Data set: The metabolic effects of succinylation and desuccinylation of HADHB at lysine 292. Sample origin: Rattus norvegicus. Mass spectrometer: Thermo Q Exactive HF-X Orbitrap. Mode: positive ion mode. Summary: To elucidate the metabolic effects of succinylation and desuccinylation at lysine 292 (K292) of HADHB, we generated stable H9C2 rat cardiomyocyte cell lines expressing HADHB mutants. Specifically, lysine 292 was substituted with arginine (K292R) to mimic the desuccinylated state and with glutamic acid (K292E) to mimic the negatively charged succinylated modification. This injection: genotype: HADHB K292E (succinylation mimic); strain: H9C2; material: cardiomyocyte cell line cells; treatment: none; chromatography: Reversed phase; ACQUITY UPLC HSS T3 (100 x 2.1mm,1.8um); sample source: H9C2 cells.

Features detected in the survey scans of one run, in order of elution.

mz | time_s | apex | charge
173.117 | 101 | 1.3e6 | -
537.166 | 101 | 1.1e6 | -
297.082 | 101 | 8.8e5 | -
75.057 | 101 | 7.6e5 | -
187.144 | 101 | 3.3e6 | -
121.078 | 101 | 1.2e6 | -
380.149 | 101 | 9.5e5 | -
175.096 | 101 | 8.9e5 | -
163.018 | 101 | 8.0e5 | -
207.174 | 101 | 7.8e5 | -
154.978 | 101 | 7.0e5 | -
138.091 | 102 | 6.8e6 | -
198.004 | 102 | 3.3e6 | -
196.004 | 102 | 2.3e6 | -
256.789 | 102 | 1.3e6 | -
593.157 | 102 | 1.2e6 | -
111.985 | 102 | 9.4e5 | -
213.185 | 102 | 8.7e5 | -
140.002 | 103 | 2.7e6 | -
190.086 | 103 | 1.2e6 | -
127.087 | 103 | 1.1e6 | -
77.039 | 103 | 1.0e6 | -
221.153 | 103 | 7.1e5 | -
214.988 | 104 | 5.0e6 | -
199.169 | 104 | 3.8e6 | -
195.006 | 104 | 3.2e6 | -
192.789 | 104 | 2.3e6 | -
250.128 | 104 | 1.9e6 | -
258.163 | 104 | 1.3e6 | -
115.965 | 104 | 1.2e6 | -
149.016 | 104 | 9.8e5 | -
116.107 | 104 | 9.6e5 | -
260.161 | 104 | 9.4e5 | -
172.977 | 104 | 9.0e5 | -
96.053 | 104 | 8.7e5 | -
255.232 | 104 | 8.3e5 | -
169.086 | 104 | 8.0e5 | -
549.973 | 104 | 7.8e5 | -
317.982 | 104 | 6.9e5 | -
75.057 | 104 | 6.8e5 | -
188.069 | 104 | 6.6e6 | -
210.051 | 104 | 6.1e6 | -
121.065 | 104 | 2.9e6 | -
203.223 | 104 | 2.5e6 | -
323.070 | 104 | 1.9e6 | 2
204.087 | 104 | 1.9e6 | -
280.027 | 104 | 1.6e6 | -
201.089 | 104 | 1.4e6 | -
621.939 | 104 | 1.3e6 | -
123.081 | 104 | 1.0e6 | -
272.110 | 104 | 9.9e5 | -
106.066 | 104 | 9.8e5 | -
189.112 | 104 | 9.3e5 | -
229.027 | 104 | 9.3e5 | -
215.127 | 104 | 7.2e5 | -
233.117 | 104 | 7.0e5 | -
328.212 | 104 | 6.5e5 | -
133.065 | 104 | 6.2e5 | -
144.080 | 105 | 4.0e6 | -
134.027 | 105 | 2.9e6 | -
119.074 | 105 | 2.2e6 | -
105.070 | 105 | 2.1e6 | -
309.871 | 105 | 2.0e6 | -
135.081 | 105 | 1.5e6 | -
89.080 | 105 | 1.4e6 | -
100.511 | 105 | 8.5e5 | -
234.134 | 105 | 8.2e5 | -
226.024 | 105 | 7.2e5 | -
149.060 | 106 | 8.4e6 | 1
185.049 | 106 | 5.4e6 | -
280.163 | 106 | 3.5e6 | -
102.047 | 106 | 2.4e6 | -
126.055 | 106 | 1.7e6 | -
101.071 | 106 | 1.6e6 | -
121.078 | 106 | 1.6e6 | -
96.922 | 106 | 1.2e6 | -
166.646 | 106 | 1.1e6 | -
165.529 | 106 | 1.1e6 | -
264.054 | 106 | 1.0e6 | -
148.075 | 106 | 1.0e6 | -
183.138 | 106 | 7.6e5 | -
90.075 | 106 | 6.9e5 | -
91.055 | 107 | 7.5e6 | -
438.901 | 107 | 3.1e6 | -
88.022 | 107 | 2.4e6 | -
130.492 | 107 | 2.1e6 | -
209.092 | 107 | 1.8e6 | -
236.168 | 107 | 1.5e6 | -
633.786 | 107 | 1.3e6 | -
242.118 | 107 | 1.3e6 | -
207.113 | 107 | 1.2e6 | -
163.124 | 107 | 9.8e5 | -
163.075 | 107 | 9.4e5 | -
151.075 | 107 | 7.8e5 | -
98.977 | 107 | 7.6e5 | -
200.173 | 107 | 6.6e5 | -
329.004 | 107 | 7.8e6 | 1
201.461 | 107 | 5.0e6 | 3
93.070 | 107 | 3.8e6 | -
329.428 | 107 | 2.3e6 | -
140.069 | 107 | 1.7e6 | -
115.039 | 107 | 1.5e6 | -
79.055 | 107 | 1.1e6 | -
226.097 | 107 | 1.0e6 | -
153.979 | 107 | 9.7e5 | -
76.065 | 107 | 9.0e5 | -
439.569 | 107 | 7.9e5 | -
123.100 | 107 | 7.4e5 | -
158.081 | 107 | 7.1e5 | -
127.050 | 108 | 1.7e6 | -
238.166 | 108 | 1.3e6 | -
81.053 | 108 | 9.5e5 | -
173.117 | 108 | 9.1e5 | -
198.098 | 108 | 9.1e5 | -
629.933 | 108 | 8.5e5 | -
172.097 | 108 | 7.9e5 | -
208.991 | 108 | 7.3e5 | -
439.236 | 109 | 2.8e6 | -
217.180 | 109 | 1.4e6 | -
301.688 | 109 | 1.4e6 | -
329.678 | 109 | 1.3e6 | -
256.789 | 109 | 1.0e6 | -
139.497 | 109 | 9.3e5 | -
215.164 | 109 | 8.1e5 | -
105.034 | 109 | 8.0e5 | -
75.057 | 109 | 6.8e5 | -
591.981 | 110 | 3.4e6 | -
85.077 | 110 | 2.6e6 | -
109.045 | 110 | 1.5e6 | -
153.011 | 110 | 1.1e6 | -
134.045 | 110 | 9.6e5 | -
115.050 | 110 | 8.9e5 | -
348.990 | 110 | 7.1e5 | -
148.097 | 110 | 6.8e5 | -
122.097 | 110 | 7.6e6 | -
224.128 | 110 | 3.2e6 | -
343.865 | 110 | 1.9e6 | 3
139.982 | 110 | 1.2e6 | -
237.087 | 110 | 1.2e6 | -
280.128 | 110 | 1.1e6 | -
137.071 | 110 | 9.3e5 | -
219.111 | 110 | 9.2e5 | -
94.104 | 110 | 6.5e5 | -
99.056 | 110 | 6.2e5 | -
133.101 | 110 | 6.1e5 | -
104.993 | 111 | 5.4e6 | -
177.102 | 111 | 2.2e6 | -
252.154 | 111 | 1.6e6 | -
328.138 | 111 | 1.4e6 | -
497.258 | 111 | 1.3e6 | -
483.992 | 111 | 9.8e5 | -
460.913 | 111 | 9.3e5 | -
136.940 | 111 | 9.3e5 | -
87.081 | 111 | 8.4e5 | -
379.304 | 111 | 7.0e5 | -
509.008 | 111 | 6.5e5 | -
212.118 | 112 | 7.9e6 | 3
271.668 | 112 | 3.1e6 | 2
317.675 | 112 | 1.9e6 | -
310.855 | 112 | 1.5e6 | 3
387.697 | 112 | 9.9e5 | -
214.089 | 112 | 6.7e5 | -
180.118 | 113 | 1.3e6 | -
265.154 | 113 | 1.0e6 | -
225.117 | 113 | 8.7e5 | -
85.051 | 113 | 8.1e5 | -
394.134 | 113 | 6.5e5 | -
304.183 | 113 | 2.4e6 | 3
286.507 | 113 | 1.2e6 | -
181.122 | 113 | 1.0e6 | -
331.842 | 113 | 9.5e5 | -
460.576 | 113 | 8.9e5 | -
236.957 | 113 | 7.6e5 | -
238.028 | 113 | 7.4e5 | -
155.994 | 113 | 7.1e5 | -
428.722 | 114 | 9.3e5 | -
383.978 | 114 | 9.0e5 | -
175.087 | 115 | 7.6e5 | -
267.109 | 116 | 6.0e6 | -
253.144 | 116 | 2.7e6 | -
257.161 | 116 | 2.4e6 | 2
329.200 | 116 | 8.2e5 | -
262.173 | 116 | 1.6e6 | -
195.114 | 116 | 1.6e6 | -
208.647 | 116 | 1.4e6 | -
256.014 | 116 | 7.8e5 | -
396.091 | 117 | 6.5e6 | 1
235.810 | 117 | 1.5e6 | -
75.058 | 117 | 7.2e5 | -
257.410 | 117 | 6.9e5 | -
261.144 | 118 | 1.3e6 | -
223.107 | 118 | 1.1e6 | -
234.080 | 118 | 7.8e5 | -
478.784 | 118 | 7.3e5 | -
174.149 | 118 | 7.3e5 | -
113.108 | 118 | 6.4e5 | -
224.003 | 118 | 6.0e5 | -
201.160 | 119 | 3.0e6 | -
534.616 | 119 | 1.4e6 | 3
188.099 | 119 | 9.4e5 | -
